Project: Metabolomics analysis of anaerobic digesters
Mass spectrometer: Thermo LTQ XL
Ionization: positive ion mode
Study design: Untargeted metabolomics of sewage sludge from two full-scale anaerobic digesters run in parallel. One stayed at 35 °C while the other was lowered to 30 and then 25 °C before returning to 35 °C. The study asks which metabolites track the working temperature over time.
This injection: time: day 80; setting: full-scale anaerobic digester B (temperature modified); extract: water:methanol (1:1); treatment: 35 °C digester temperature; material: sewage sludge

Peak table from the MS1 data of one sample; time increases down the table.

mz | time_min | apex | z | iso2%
409.260 | 8.45 | 1.4e4 | - | -
441.737 | 8.45 | 1.3e4 | - | -
458.350 | 8.45 | 1.2e4 | - | -
101.072 | 8.45 | 1.0e4 | - | -
515.835 | 8.45 | 9.1e3 | - | -
267.134 | 8.45 | 8.2e3 | - | -
489.314 | 8.46 | 4.5e4 | 2 | -
120.966 | 8.46 | 3.6e4 | - | -
192.141 | 8.46 | 3.2e4 | - | -
556.386 | 8.46 | 1.9e4 | - | -
510.243 | 8.46 | 1.5e4 | - | -
500.830 | 8.46 | 1.3e4 | - | -
685.486 | 8.46 | 1.3e4 | - | -
97.076 | 8.46 | 1.0e4 | - | -
614.429 | 8.46 | 9.4e3 | - | -
164.171 | 8.46 | 8.2e3 | - | -
350.068 | 8.48 | 4.9e4 | - | -
117.113 | 8.49 | 9.7e4 | - | -
164.107 | 8.49 | 5.5e4 | - | -
500.281 | 8.49 | 1.5e4 | - | -
232.173 | 8.49 | 1.1e4 | - | -
335.038 | 8.49 | 8.4e3 | - | -
286.107 | 8.51 | 1.6e4 | - | -
636.442 | 8.51 | 1.1e4 | - | -
79.989 | 8.52 | 4.3e5 | - | -
60.057 | 8.52 | 1.3e4 | - | -
607.420 | 8.52 | 1.1e4 | - | -
199.180 | 8.52 | 8.3e3 | - | -
207.159 | 8.52 | 8.2e3 | - | -
330.264 | 8.54 | 1.4e4 | - | -
463.750 | 8.54 | 1.4e4 | 2 | -
164.116 | 8.54 | 1.1e4 | - | -
444.280 | 8.54 | 1.0e4 | - | -
578.398 | 8.54 | 8.0e3 | - | -
117.113 | 8.55 | 1.5e5 | - | -
370.998 | 8.55 | 1.6e4 | - | -
153.090 | 8.57 | 7.6e4 | - | -
511.327 | 8.57 | 3.7e4 | 2 | -
155.087 | 8.57 | 1.9e4 | - | -
532.256 | 8.57 | 1.3e4 | 2 | -
293.127 | 8.57 | 9.1e3 | - | -
114.893 | 8.58 | 8.3e3 | - | -
107.055 | 8.58 | 8.0e3 | - | -
466.294 | 8.60 | 9.3e3 | - | -
359.229 | 8.60 | 8.4e3 | - | -
87.091 | 8.60 | 8.2e3 | - | -
521.791 | 8.61 | 2.2e4 | 2 | -
524.268 | 8.61 | 9.6e3 | - | -
336.191 | 8.61 | 9.2e3 | - | -
527.868 | 8.61 | 9.0e3 | - | -
164.106 | 8.63 | 2.1e4 | - | -
64.015 | 8.64 | 2.8e5 | - | -
333.042 | 8.64 | 7.7e4 | - | -
302.207 | 8.64 | 2.2e4 | - | -
475.299 | 8.64 | 1.8e4 | 2 | -
205.097 | 8.64 | 1.7e4 | - | -
155.154 | 8.64 | 8.9e3 | - | -
527.366 | 8.66 | 1.0e4 | - | -
60.044 | 8.69 | 3.6e5 | - | -
164.112 | 8.69 | 3.2e4 | - | -
497.813 | 8.69 | 1.5e4 | - | -
554.269 | 8.69 | 1.3e4 | - | -
146.093 | 8.69 | 1.0e4 | - | -
64.015 | 8.70 | 3.0e5 | - | -
533.339 | 8.70 | 4.0e4 | 2 | -
485.763 | 8.70 | 1.5e4 | - | -
496.228 | 8.70 | 9.7e3 | - | -
83.060 | 8.70 | 9.4e3 | - | -
73.076 | 8.72 | 8.6e3 | - | -
141.005 | 8.72 | 8.2e3 | - | -
348.289 | 8.72 | 8.2e3 | - | -
543.804 | 8.73 | 2.2e4 | - | -
316.223 | 8.73 | 2.2e4 | - | -
96.921 | 8.73 | 1.4e4 | - | -
166.086 | 8.75 | 1.1e5 | 1 | -
165.109 | 8.75 | 6.7e4 | - | -
497.311 | 8.75 | 2.3e4 | - | -
334.045 | 8.75 | 8.3e3 | - | -
140.001 | 8.76 | 1.6e5 | - | -
101.071 | 8.76 | 1.5e5 | - | -
268.103 | 8.76 | 1.5e4 | - | -
576.283 | 8.76 | 1.5e4 | - | -
126.022 | 8.76 | 1.3e4 | - | -
534.343 | 8.76 | 1.1e4 | - | -
499.374 | 8.78 | 8.4e3 | - | -
217.154 | 8.79 | 4.2e4 | - | -
565.817 | 8.79 | 3.1e4 | 2 | -
318.202 | 8.79 | 1.6e4 | - | -
105.042 | 8.79 | 1.4e4 | - | -
507.776 | 8.79 | 1.2e4 | - | -
544.306 | 8.79 | 1.2e4 | - | -
364.091 | 8.79 | 1.1e4 | - | -
64.015 | 8.81 | 3.2e5 | - | -
287.117 | 8.81 | 1.2e5 | 1 | 10
235.074 | 8.81 | 5.7e4 | - | -
555.353 | 8.81 | 3.0e4 | 2 | -
455.347 | 8.81 | 1.8e4 | - | -
153.032 | 8.81 | 1.5e4 | - | -
143.048 | 8.81 | 1.3e4 | - | -
611.354 | 8.81 | 1.2e4 | - | -
309.099 | 8.81 | 9.0e3 | - | -
254.157 | 8.81 | 8.5e3 | - | -
140.001 | 8.82 | 1.5e5 | - | -
126.021 | 8.82 | 2.8e4 | - | -
507.328 | 8.82 | 1.3e4 | - | -
247.166 | 8.82 | 8.6e3 | - | -
60.349 | 8.82 | 8.5e3 | - | -
300.131 | 8.82 | 8.2e3 | - | -
286.107 | 8.84 | 1.9e4 | - | -
81.988 | 8.84 | 1.9e4 | - | -
60.055 | 8.84 | 1.9e4 | - | -
164.107 | 8.84 | 1.8e4 | - | -
479.279 | 8.84 | 1.6e4 | - | -
529.789 | 8.84 | 1.6e4 | - | -
59.066 | 8.84 | 9.6e3 | - | -
77.071 | 8.84 | 9.5e3 | - | -
60.044 | 8.87 | 3.3e5 | - | -
101.071 | 8.87 | 1.2e5 | - | -
587.831 | 8.87 | 2.0e4 | - | -
96.921 | 8.87 | 1.1e4 | - | -
391.284 | 8.87 | 9.1e3 | - | -
384.082 | 8.88 | 1.4e4 | - | -
338.967 | 8.88 | 1.2e4 | - | -
165.109 | 8.90 | 6.0e4 | - | -
519.324 | 8.90 | 2.2e4 | 2 | -
268.097 | 8.90 | 2.2e4 | - | -
541.337 | 8.90 | 2.0e4 | - | -
81.044 | 8.90 | 1.2e4 | - | -
273.030 | 8.90 | 1.0e4 | - | -
354.941 | 8.90 | 9.7e3 | - | -
532.333 | 8.90 | 9.3e3 | - | -
577.366 | 8.91 | 2.0e4 | 2 | -
588.333 | 8.91 | 1.9e4 | - | -
598.294 | 8.91 | 1.2e4 | - | -
124.087 | 8.91 | 8.2e3 | - | -
164.106 | 8.93 | 2.1e4 | - | -
373.244 | 8.93 | 1.4e4 | - | -
64.015 | 8.94 | 3.2e5 | - | -
124.095 | 8.94 | 1.6e4 | - | -
140.001 | 8.96 | 2.5e5 | 1 | -
165.109 | 8.96 | 5.9e4 | - | -
237.123 | 8.96 | 1.1e4 | - | -
590.425 | 8.96 | 7.9e3 | - | -
132.102 | 8.97 | 2.6e5 | - | -
551.802 | 8.97 | 1.2e4 | - | -
359.229 | 8.97 | 1.0e4 | - | -
129.102 | 8.97 | 9.4e3 | - | -
286.122 | 8.99 | 1.6e4 | - | -
584.279 | 8.99 | 1.2e4 | - | -
60.044 | 9.00 | 3.3e5 | - | -
326.066 | 9.02 | 1.6e4 | - | -
610.345 | 9.02 | 1.3e4 | 2 | -
288.191 | 9.02 | 9.9e3 | - | -
541.839 | 9.02 | 9.0e3 | - | -
64.015 | 9.03 | 3.7e5 | - | -
599.379 | 9.03 | 2.4e4 | - | -
178.125 | 9.03 | 1.8e4 | - | -
105.042 | 9.03 | 1.4e4 | - | -
114.091 | 9.03 | 1.3e4 | - | -
213.934 | 9.03 | 1.1e4 | - | -
104.107 | 9.03 | 1.0e4 | - | -
598.796 | 9.03 | 8.6e3 | - | -
132.102 | 9.05 | 4.2e5 | - | -
60.044 | 9.05 | 3.1e5 | - | -
165.109 | 9.05 | 5.9e4 | - | -
267.967 | 9.05 | 9.1e3 | - | -
198.950 | 9.05 | 8.8e3 | - | -
181.028 | 9.06 | 2.1e5 | - | -
562.267 | 9.06 | 9.3e3 | - | -
262.981 | 9.06 | 8.2e3 | - | -
479.279 | 9.09 | 1.7e4 | - | -
620.308 | 9.09 | 1.3e4 | - | -
306.264 | 9.09 | 1.2e4 | - | -
309.098 | 9.09 | 1.1e4 | - | -
609.844 | 9.11 | 1.8e4 | - | -
599.881 | 9.11 | 1.2e4 | - | -
573.815 | 9.11 | 1.2e4 | - | -
96.921 | 9.11 | 1.1e4 | - | -
563.350 | 9.11 | 1.1e4 | 2 | -
325.073 | 9.12 | 3.0e4 | - | -
162.148 | 9.12 | 1.8e4 | - | -
621.392 | 9.12 | 1.7e4 | - | -
598.299 | 9.12 | 1.1e4 | - | -
233.149 | 9.14 | 3.8e4 | - | -
286.106 | 9.14 | 2.5e4 | - | -
642.322 | 9.14 | 1.3e4 | - | -
116.081 | 9.14 | 1.1e4 | - | -
269.100 | 9.14 | 8.5e3 | - | -
234.916 | 9.14 | 8.1e3 | - | -
140.001 | 9.15 | 2.0e5 | - | -
60.057 | 9.15 | 1.4e4 | - | -
182.031 | 9.15 | 1.1e4 | - | -
104.992 | 9.17 | 3.6e4 | - | -
98.975 | 9.17 | 1.4e4 | - | -
384.081 | 9.18 | 1.9e4 | - | -
631.857 | 9.18 | 1.8e4 | - | -
286.102 | 9.18 | 1.0e4 | - | -
585.363 | 9.20 | 1.3e4 | - | -
664.335 | 9.20 | 1.1e4 | - | -
123.091 | 9.21 | 2.6e5 | - | -
